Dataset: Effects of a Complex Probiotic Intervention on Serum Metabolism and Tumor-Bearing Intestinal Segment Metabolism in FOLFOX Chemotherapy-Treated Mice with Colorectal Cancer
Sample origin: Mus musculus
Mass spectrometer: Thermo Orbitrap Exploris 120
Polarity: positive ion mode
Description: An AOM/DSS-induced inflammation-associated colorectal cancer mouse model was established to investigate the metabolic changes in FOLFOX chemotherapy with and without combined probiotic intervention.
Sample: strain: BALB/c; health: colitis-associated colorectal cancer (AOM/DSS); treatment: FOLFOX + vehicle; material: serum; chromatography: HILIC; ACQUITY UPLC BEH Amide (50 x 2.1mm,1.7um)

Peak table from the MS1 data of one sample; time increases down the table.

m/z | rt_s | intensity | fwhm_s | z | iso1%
286.140 | 242 | 2.9e5 | 4 | - | -
246.145 | 242 | 2.5e5 | 3 | - | -
248.113 | 242 | 8.8e4 | 4 | - | -
285.167 | 242 | 7.2e4 | 5 | - | -
246.156 | 242 | 3.1e5 | 5 | - | -
207.098 | 242 | 1.0e5 | 7 | - | -
227.114 | 243 | 1.1e6 | 4 | 1 | 10
122.081 | 243 | 5.2e5 | 19 | - | -
249.096 | 243 | 2.1e5 | 3 | - | -
210.088 | 243 | 1.2e5 | 3 | - | -
107.967 | 243 | 9.8e4 | 19 | - | -
360.129 | 244 | 2.1e5 | 5 | - | -
281.049 | 244 | 1.5e5 | 19 | - | -
266.173 | 244 | 1.0e5 | 19 | - | -
301.141 | 244 | 9.9e4 | 19 | - | -
245.125 | 244 | 9.3e4 | 4 | - | -
157.072 | 244 | 7.6e4 | 8 | - | -
316.188 | 244 | 6.1e4 | 16 | - | -
156.077 | 245 | 2.0e6 | 15 | - | -
275.135 | 245 | 7.5e5 | 3 | - | -
174.135 | 245 | 2.5e5 | 3 | - | -
174.099 | 245 | 1.2e5 | 7 | - | -
255.145 | 245 | 8.1e4 | 3 | - | -
289.126 | 245 | 6.1e4 | 17 | - | -
374.145 | 246 | 7.1e5 | 3 | - | -
231.098 | 246 | 2.9e5 | 3 | - | -
205.082 | 247 | 1.5e6 | 5 | 1 | 8
249.108 | 247 | 2.8e5 | 10 | - | -
188.055 | 247 | 1.7e5 | 5 | 1 | 19
332.157 | 247 | 1.5e5 | 5 | - | -
295.095 | 247 | 1.5e5 | 4 | - | -
142.939 | 247 | 7.1e5 | 7 | - | -
144.982 | 247 | 6.1e5 | 55 | 1 | 4
310.176 | 247 | 5.6e5 | 5 | 1 | 17
133.061 | 247 | 5.3e5 | 7 | - | -
276.196 | 247 | 4.8e5 | 5 | 1 | 18
137.983 | 247 | 4.1e5 | 2 | - | -
134.045 | 247 | 3.3e5 | 5 | - | -
158.913 | 247 | 2.0e5 | 5 | - | -
220.916 | 247 | 1.5e5 | 4 | - | -
191.066 | 247 | 1.1e5 | 5 | - | -
88.039 | 247 | 1.1e5 | 8 | - | -
240.906 | 247 | 1.0e5 | 4 | - | -
218.975 | 247 | 8.9e4 | 4 | - | -
215.082 | 247 | 7.5e4 | 9 | - | -
234.185 | 247 | 6.3e4 | 5 | - | -
144.066 | 248 | 2.4e5 | 48 | - | -
363.105 | 248 | 1.2e5 | 3 | - | -
212.164 | 248 | 7.7e4 | 94 | - | -
340.865 | 248 | 7.0e4 | 5 | - | -
128.071 | 249 | 2.2e6 | 21 | 1 | 6
333.140 | 249 | 1.4e6 | 3 | - | -
226.084 | 249 | 5.8e5 | 6 | 1 | 8
262.888 | 249 | 5.2e5 | 5 | - | -
278.862 | 249 | 2.9e5 | 5 | - | -
382.837 | 249 | 2.8e5 | 5 | - | -
262.103 | 249 | 2.4e5 | 4 | - | -
288.253 | 249 | 2.3e5 | 6 | - | -
398.812 | 249 | 1.9e5 | 5 | - | -
242.079 | 249 | 1.7e5 | 6 | - | -
213.066 | 249 | 1.6e5 | 60 | - | -
226.180 | 249 | 1.3e5 | 98 | - | -
213.087 | 249 | 1.3e5 | 3 | - | -
244.191 | 249 | 1.1e5 | 90 | - | -
381.116 | 249 | 1.0e5 | 4 | - | -
202.071 | 249 | 9.9e4 | 9 | - | -
155.046 | 249 | 9.7e4 | 29 | - | -
414.786 | 249 | 7.5e4 | 5 | - | -
294.836 | 249 | 6.3e4 | 5 | - | -
84.044 | 250 | 1.3e6 | 7 | 1 | 4
235.093 | 250 | 1.2e6 | 5 | 1 | 8
298.101 | 250 | 3.5e5 | 5 | 1 | 9
174.087 | 250 | 3.4e5 | 36 | - | -
309.129 | 250 | 2.5e5 | 4 | 1 | 19
175.071 | 250 | 2.4e5 | 9 | - | -
132.066 | 250 | 2.0e5 | 12 | - | -
166.053 | 250 | 2.0e5 | 8 | - | -
259.093 | 250 | 1.9e5 | 4 | - | -
336.087 | 250 | 1.5e5 | 4 | - | -
166.086 | 250 | 1.3e5 | 66 | - | -
148.074 | 250 | 1.2e5 | 5 | - | -
164.046 | 250 | 1.2e5 | 6 | - | -
300.844 | 250 | 1.1e5 | 5 | - | -
518.761 | 250 | 8.7e4 | 5 | - | -
502.787 | 250 | 7.8e4 | 5 | - | -
496.340 | 250 | 7.6e4 | 6 | - | -
418.050 | 250 | 7.3e4 | 3 | - | -
404.819 | 250 | 6.1e4 | 7 | - | -
176.103 | 250 | 2.3e6 | 6 | - | -
305.146 | 250 | 6.4e5 | 3 | - | -
164.921 | 250 | 2.0e5 | 7 | - | -
284.870 | 250 | 1.4e5 | 5 | - | -
150.058 | 250 | 1.4e5 | 11 | - | -
168.077 | 250 | 1.2e5 | 65 | - | -
142.061 | 250 | 9.7e4 | 13 | - | -
182.081 | 250 | 9.0e4 | 52 | - | -
138.078 | 250 | 6.1e4 | 40 | - | -
365.174 | 251 | 4.1e5 | 9 | 1 | 16
285.119 | 251 | 1.3e5 | 13 | - | -
180.895 | 251 | 1.2e5 | 8 | - | -
685.344 | 251 | 7.9e4 | 3 | - | -
232.141 | 252 | 6.0e5 | 6 | 1 | 8
247.129 | 252 | 2.5e5 | 10 | - | -
174.099 | 252 | 1.5e5 | 13 | - | -
111.067 | 252 | 6.5e4 | 19 | - | -
351.159 | 253 | 7.4e5 | 9 | 1 | 15
233.113 | 253 | 2.7e5 | 4 | - | -
203.139 | 253 | 2.4e5 | 10 | - | -
174.135 | 253 | 2.2e5 | 9 | - | -
180.088 | 254 | 2.8e5 | 4 | - | -
216.087 | 254 | 9.1e4 | 3 | - | -
211.192 | 254 | 6.2e4 | 49 | - | -
327.080 | 254 | 6.6e5 | 3 | 1 | 12
305.098 | 254 | 4.9e5 | 3 | - | -
173.021 | 254 | 1.5e5 | 10 | - | -
186.099 | 254 | 1.4e5 | 12 | - | -
216.985 | 254 | 6.2e4 | 12 | - | -
212.043 | 255 | 2.6e5 | 3 | - | -
98.984 | 255 | 7.0e4 | 10 | - | -
353.027 | 256 | 1.1e6 | 3 | - | -
426.246 | 256 | 4.2e5 | 4 | 1 | 24
266.160 | 256 | 3.5e5 | 5 | - | -
450.994 | 256 | 2.6e5 | 3 | - | -
429.012 | 256 | 2.6e5 | 3 | - | -
375.009 | 256 | 2.2e5 | 2 | - | -
337.143 | 256 | 1.8e5 | 92 | - | -
318.130 | 256 | 1.4e5 | 46 | 1 | 19
188.176 | 256 | 1.2e5 | 65 | - | -
290.146 | 256 | 1.1e5 | 4 | - | -
143.082 | 256 | 1.0e5 | 56 | - | -
408.180 | 256 | 7.9e4 | 39 | - | -
294.091 | 256 | 7.4e4 | 14 | - | -
280.092 | 256 | 6.9e4 | 6 | - | -
196.072 | 256 | 6.1e4 | 18 | - | -
110.071 | 257 | 1.1e6 | 7 | - | -
304.162 | 257 | 4.4e5 | 3 | - | -
407.229 | 257 | 7.1e4 | 37 | - | -
597.786 | 257 | 1.6e5 | 4 | 2 | 62
163.050 | 257 | 6.7e4 | 40 | - | -
272.172 | 259 | 1.7e5 | 6 | - | -
204.134 | 259 | 1.1e5 | 16 | - | -
128.954 | 259 | 6.8e4 | 33 | - | -
156.065 | 259 | 6.6e4 | 12 | - | -
140.093 | 260 | 6.8e5 | 19 | 1 | 6
156.068 | 260 | 1.5e5 | 10 | - | -
289.126 | 260 | 1.1e5 | 18 | - | -
551.239 | 260 | 1.1e5 | 5 | - | -
156.949 | 261 | 7.7e4 | 26 | - | -
369.225 | 262 | 2.5e5 | 5 | 1 | 17
198.135 | 262 | 1.6e5 | 5 | - | -
269.115 | 262 | 1.1e5 | 5 | - | -
158.104 | 263 | 1.1e5 | 14 | - | -
537.223 | 263 | 9.9e4 | 6 | - | -
577.765 | 264 | 7.8e4 | 4 | - | -
172.922 | 264 | 6.4e4 | 29 | - | -
239.187 | 264 | 6.0e4 | 50 | - | -
255.134 | 265 | 2.0e5 | 12 | - | -
156.068 | 265 | 1.9e5 | 12 | - | -
277.103 | 265 | 1.2e5 | 5 | - | -
320.108 | 265 | 9.3e4 | 3 | - | -
83.060 | 266 | 9.5e5 | 11 | - | -
404.175 | 266 | 3.5e5 | 6 | 1 | 22
124.087 | 266 | 1.6e5 | 58 | - | -
108.056 | 266 | 1.0e5 | 43 | - | -
332.193 | 266 | 1.2e5 | 7 | - | -
239.139 | 266 | 9.3e4 | 20 | - | -
225.123 | 267 | 6.3e5 | 8 | 1 | 12
712.831 | 267 | 4.2e5 | 5 | 2 | 72
662.307 | 267 | 3.4e5 | 3 | 2 | 74
874.890 | 267 | 1.0e5 | 3 | 2 | 102
337.172 | 268 | 1.1e6 | 11 | 1 | 13
295.150 | 268 | 1.9e5 | 13 | - | -
200.041 | 268 | 6.0e4 | 38 | - | -
675.837 | 269 | 6.3e4 | 4 | - | -
783.334 | 271 | 2.6e5 | 3 | 2 | 76
156.069 | 271 | 2.4e5 | 31 | - | -
794.326 | 271 | 1.4e5 | 4 | - | -
791.847 | 271 | 1.4e5 | 4 | 2 | 84
233.150 | 272 | 1.6e6 | 3 | - | -
740.358 | 272 | 2.6e5 | 3 | 2 | 85
790.882 | 272 | 2.1e5 | 4 | 2 | 74
842.850 | 273 | 2.3e5 | 5 | 2 | 84
91.264 | 273 | 1.5e5 | 3 | - | -
205.118 | 273 | 1.3e5 | 14 | - | -
850.837 | 273 | 1.1e5 | 5 | 2 | 114
219.134 | 273 | 7.7e4 | 8 | - | -
288.087 | 273 | 7.5e4 | 36 | - | -
446.136 | 273 | 6.7e4 | 15 | - | -
831.860 | 274 | 9.4e5 | 4 | 2 | 88
770.345 | 274 | 7.8e5 | 5 | 2 | 74
861.385 | 274 | 7.6e5 | 3 | 2 | 89
359.125 | 274 | 2.4e5 | 35 | - | -
839.846 | 274 | 2.3e5 | 5 | 2 | 85
781.336 | 274 | 1.7e5 | 4 | 2 | 77
375.099 | 274 | 1.5e5 | 21 | - | -
872.377 | 274 | 1.2e5 | 3 | - | -
291.155 | 274 | 1.1e5 | 14 | - | -
386.124 | 274 | 1.0e5 | 20 | - | -
430.162 | 274 | 9.4e4 | 13 | - | -
402.098 | 274 | 8.2e4 | 18 | - | -
853.842 | 274 | 7.1e4 | 3 | - | -
263.160 | 274 | 6.6e4 | 26 | - | -
280.091 | 274 | 6.1e4 | 8 | - | -
281.048 | 274 | 2.1e5 | 18 | - | -
883.896 | 274 | 1.7e5 | 3 | - | -
266.173 | 274 | 8.7e4 | 40 | - | -
416.139 | 274 | 7.2e4 | 3 | - | -
170.129 | 274 | 6.0e4 | 114 | - | -
606.942 | 275 | 1.0e6 | 5 | 3 | 83
1093.417 | 275 | 1.9e5 | 33 | - | -
318.202 | 275 | 1.6e5 | 7 | - | -
798.340 | 275 | 8.3e4 | 3 | 2 | 82
818.335 | 275 | 8.3e4 | 5 | - | -
415.135 | 275 | 8.0e4 | 3 | - | -
599.615 | 276 | 8.9e5 | 5 | 3 | 95
848.395 | 276 | 5.0e5 | 5 | 2 | 92
909.910 | 276 | 3.5e5 | 4 | 2 | 93
1092.544 | 276 | 1.6e5 | 17 | 1 | 100
815.857 | 276 | 9.7e4 | 5 | 2 | 76
307.150 | 276 | 9.2e4 | 16 | - | -
573.260 | 276 | 8.3e4 | 3 | 3 | 113
247.165 | 276 | 7.8e4 | 15 | - | -
918.398 | 276 | 7.1e4 | 4 | - | -
142.027 | 276 | 6.3e4 | 13 | - | -
304.162 | 277 | 9.3e5 | 9 | 1 | 11
806.337 | 277 | 2.1e5 | 2 | 1 | 42
1093.169 | 277 | 2.0e5 | 32 | - | -
1093.665 | 277 | 1.2e5 | 23 | - | -
1095.666 | 277 | 9.5e4 | 14 | 2 | 81
1095.415 | 277 | 9.1e4 | 14 | 2 | 92
969.484 | 277 | 7.4e4 | 6 | - | -
1096.287 | 277 | 7.2e4 | 13 | - | -
1098.163 | 277 | 6.2e4 | 12 | 2 | 69
876.391 | 277 | 6.0e4 | 4 | 2 | 98
184.073 | 277 | 3.0e6 | 7 | 1 | 6
262.051 | 277 | 3.6e5 | 7 | - | -
982.740 | 277 | 2.4e5 | 4 | 2 | 90
982.989 | 277 | 2.4e5 | 4 | - | -
293.171 | 277 | 1.8e5 | 15 | - | -
1093.294 | 277 | 1.8e5 | 34 | - | -
982.487 | 277 | 1.2e5 | 3 | - | -
1090.417 | 277 | 1.2e5 | 12 | - | -
206.055 | 277 | 9.7e4 | 6 | - | -
972.038 | 277 | 9.7e4 | 6 | - | -
1094.039 | 277 | 9.6e4 | 9 | 2 | 80
1093.916 | 277 | 9.4e4 | 15 | 1 | 68
239.001 | 277 | 9.0e4 | 19 | - | -
275.160 | 277 | 7.8e4 | 14 | - | -
1090.163 | 277 | 7.8e4 | 12 | - | -
1091.915 | 277 | 7.7e4 | 9 | - | -
971.263 | 277 | 7.4e4 | 13 | - | -
597.926 | 277 | 7.2e4 | 3 | - | -
1098.039 | 277 | 6.4e4 | 6 | 2 | 120
297.022 | 277 | 6.0e4 | 16 | - | -
1091.665 | 277 | 5.9e4 | 11 | - | -
884.389 | 278 | 3.7e5 | 4 | 2 | 83
1095.791 | 278 | 1.1e5 | 12 | - | -
1091.292 | 278 | 7.7e4 | 9 | - | -
973.929 | 278 | 7.0e4 | 12 | - | -
217.155 | 279 | 1.7e5 | 16 | - | -
178.059 | 279 | 1.4e5 | 34 | - | -
276.155 | 280 | 6.0e5 | 8 | 1 | 11
1092.165 | 280 | 1.0e5 | 9 | - | -
1092.292 | 280 | 9.9e4 | 13 | - | -
1092.040 | 280 | 9.0e4 | 10 | - | -
1092.419 | 281 | 1.5e5 | 15 | - | -
1095.290 | 281 | 8.2e4 | 25 | - | -
1090.291 | 281 | 6.7e4 | 27 | - | -
221.150 | 281 | 8.3e5 | 13 | 1 | 9
289.140 | 281 | 1.6e5 | 26 | 1 | 19
399.145 | 282 | 1.5e5 | 25 | - | -
241.031 | 282 | 8.3e4 | 28 | - | -
82.053 | 282 | 7.4e4 | 39 | - | -
142.035 | 282 | 6.3e4 | 65 | - | -
198.135 | 282 | 6.2e4 | 4 | - | -
375.224 | 283 | 1.2e6 | 2 | - | -
188.116 | 283 | 4.3e5 | 2 | - | -
427.095 | 283 | 1.5e5 | 21 | - | -
111.075 | 283 | 1.2e5 | 42 | - | -
204.147 | 283 | 1.1e5 | 15 | - | -
183.149 | 283 | 6.3e4 | 6 | - | -
874.538 | 284 | 1.1e5 | 11 | - | -
876.639 | 284 | 1.0e5 | 13 | - | -
642.326 | 284 | 8.7e4 | 5 | 3 | 115
613.159 | 284 | 9.3e4 | 19 | - | -
172.108 | 284 | 6.6e4 | 19 | - | -
110.071 | 285 | 2.2e6 | 54 | - | -
484.277 | 285 | 6.2e5 | 4 | 1 | 28
70.065 | 286 | 5.0e5 | 3 | - | -
157.074 | 286 | 3.3e5 | 54 | - | -
95.060 | 286 | 1.3e5 | 67 | - | -
1094.164 | 286 | 7.9e4 | 12 | - | -
158.165 | 286 | 7.6e4 | 69 | - | -
156.090 | 288 | 6.0e4 | 24 | - | -
205.155 | 288 | 6.8e5 | 15 | 1 | 10
218.150 | 288 | 1.8e5 | 13 | - | -
115.087 | 289 | 2.0e6 | 20 | 1 | 5
279.686 | 289 | 1.6e5 | 6 | 2 | 35
175.144 | 289 | 7.2e4 | 43 | - | -
70.065 | 290 | 6.9e5 | 24 | - | -
188.139 | 291 | 5.8e5 | 12 | 1 | 8
301.152 | 291 | 1.3e5 | 3 | - | -
971.819 | 291 | 1.0e5 | 24 | - | -
175.128 | 293 | 3.8e5 | 11 | - | -
174.124 | 293 | 3.1e5 | 15 | - | -
197.101 | 293 | 1.1e5 | 14 | - | -
253.096 | 293 | 7.0e4 | 26 | - | -
191.139 | 294 | 2.4e6 | 17 | 1 | 9
189.135 | 294 | 1.3e6 | 23 | 1 | 7
521.272 | 294 | 2.7e5 | 8 | - | -
130.097 | 294 | 2.7e5 | 27 | - | -
521.021 | 294 | 2.7e5 | 7 | 2 | 63
1092.670 | 294 | 2.3e5 | 31 | - | -
240.111 | 294 | 2.2e5 | 3 | - | -
1090.917 | 294 | 1.7e5 | 30 | - | -
876.340 | 294 | 1.3e5 | 18 | - | -
874.639 | 294 | 1.2e5 | 4 | - | -
1091.041 | 294 | 1.2e5 | 11 | - | -
1093.789 | 294 | 1.1e5 | 13 | 1 | 56
1091.166 | 294 | 8.8e4 | 18 | - | -
1038.770 | 294 | 8.5e4 | 14 | - | -
973.266 | 294 | 8.2e4 | 11 | 1 | 66
260.197 | 294 | 3.8e5 | 4 | - | -
1092.920 | 294 | 2.6e5 | 33 | - | -
1090.792 | 294 | 1.7e5 | 17 | 1 | 24
319.161 | 294 | 1.7e5 | 22 | - | -
157.108 | 294 | 1.5e5 | 24 | - | -
874.737 | 294 | 1.3e5 | 8 | - | -
875.941 | 294 | 9.3e4 | 14 | 2 | 149
521.773 | 294 | 7.9e4 | 5 | - | -
694.360 | 294 | 7.8e4 | 5 | 3 | 95
974.150 | 294 | 7.7e4 | 35 | - | -
147.104 | 294 | 7.1e4 | 4 | - | -
973.377 | 294 | 6.8e4 | 21 | - | -
237.164 | 294 | 6.3e4 | 49 | - | -
923.688 | 294 | 6.2e4 | 4 | - | -
158.092 | 295 | 3.4e5 | 24 | 1 | 11
971.598 | 295 | 1.5e5 | 9 | - | -
272.018 | 295 | 1.3e5 | 44 | - | -
971.929 | 295 | 9.4e4 | 11 | - | -
260.172 | 295 | 8.2e4 | 14 | - | -
1038.647 | 295 | 7.9e4 | 3 | 2 | 76
969.815 | 295 | 6.2e4 | 14 | - | -
1090.667 | 296 | 1.8e5 | 35 | - | -
191.077 | 296 | 1.6e5 | 13 | - | -
175.135 | 296 | 1.1e5 | 5 | - | -
1038.897 | 296 | 7.9e4 | 20 | - | -
874.939 | 296 | 6.3e4 | 14 | - | -
176.116 | 297 | 7.7e5 | 24 | - | -
175.129 | 297 | 3.9e5 | 19 | - | -
1092.795 | 297 | 2.6e5 | 37 | - | -
175.106 | 297 | 2.3e5 | 10 | 1 | 15
971.374 | 297 | 1.4e5 | 6 | - | -
971.486 | 297 | 1.3e5 | 22 | - | -
876.041 | 297 | 1.2e5 | 11 | - | -
874.338 | 297 | 9.8e4 | 27 | 2 | 81
147.120 | 297 | 7.9e4 | 14 | - | -
973.708 | 297 | 7.7e4 | 30 | - | -
274.013 | 297 | 5.9e4 | 39 | - | -
84.081 | 297 | 8.3e5 | 18 | - | -
144.102 | 297 | 1.6e5 | 22 | - | -
190.157 | 297 | 8.8e4 | 11 | - | -
175.097 | 297 | 7.3e4 | 8 | - | -
971.263 | 297 | 7.1e4 | 11 | - | -
263.176 | 297 | 6.3e4 | 100 | - | -
130.086 | 298 | 2.9e6 | 18 | 1 | 7
874.438 | 298 | 1.4e5 | 20 | - | -
148.110 | 298 | 8.6e4 | 18 | - | -
72.081 | 299 | 3.6e5 | 83 | - | -
129.102 | 299 | 2.7e5 | 34 | - | -
1093.045 | 299 | 2.2e5 | 31 | 1 | 23
876.240 | 299 | 1.9e5 | 12 | - | -
1090.542 | 299 | 1.5e5 | 33 | - | -
169.094 | 299 | 1.4e5 | 14 | - | -
297.145 | 299 | 1.3e5 | 39 | - | -
876.539 | 299 | 1.1e5 | 32 | - | -
214.647 | 299 | 9.1e4 | 3 | - | -
175.179 | 299 | 7.6e4 | 16 | - | -
874.238 | 299 | 7.3e4 | 17 | - | -
391.961 | 299 | 7.1e4 | 39 | - | -
189.151 | 299 | 6.2e4 | 6 | - | -
876.140 | 300 | 1.8e5 | 25 | - | -
973.599 | 300 | 9.5e4 | 30 | - | -
357.250 | 300 | 1.4e6 | 5 | 1 | 18
208.156 | 300 | 2.0e5 | 14 | - | -
179.128 | 300 | 1.9e5 | 5 | - | -
175.132 | 300 | 1.7e5 | 11 | - | -
971.709 | 300 | 1.3e5 | 24 | - | -
876.736 | 300 | 7.2e4 | 12 | - | -
161.128 | 301 | 2.2e6 | 13 | 1 | 8
156.069 | 301 | 1.6e5 | 11 | - | -
151.062 | 302 | 1.0e5 | 101 | - | -
974.041 | 302 | 8.3e4 | 12 | - | -
147.121 | 302 | 6.8e4 | 13 | - | -
175.101 | 303 | 7.4e4 | 22 | - | -
369.250 | 303 | 3.1e5 | 5 | 1 | 18
200.023 | 303 | 7.4e4 | 64 | - | -
228.090 | 304 | 1.0e5 | 36 | - | -
309.166 | 305 | 1.4e6 | 28 | 1 | 13
185.128 | 305 | 8.5e4 | 9 | - | -
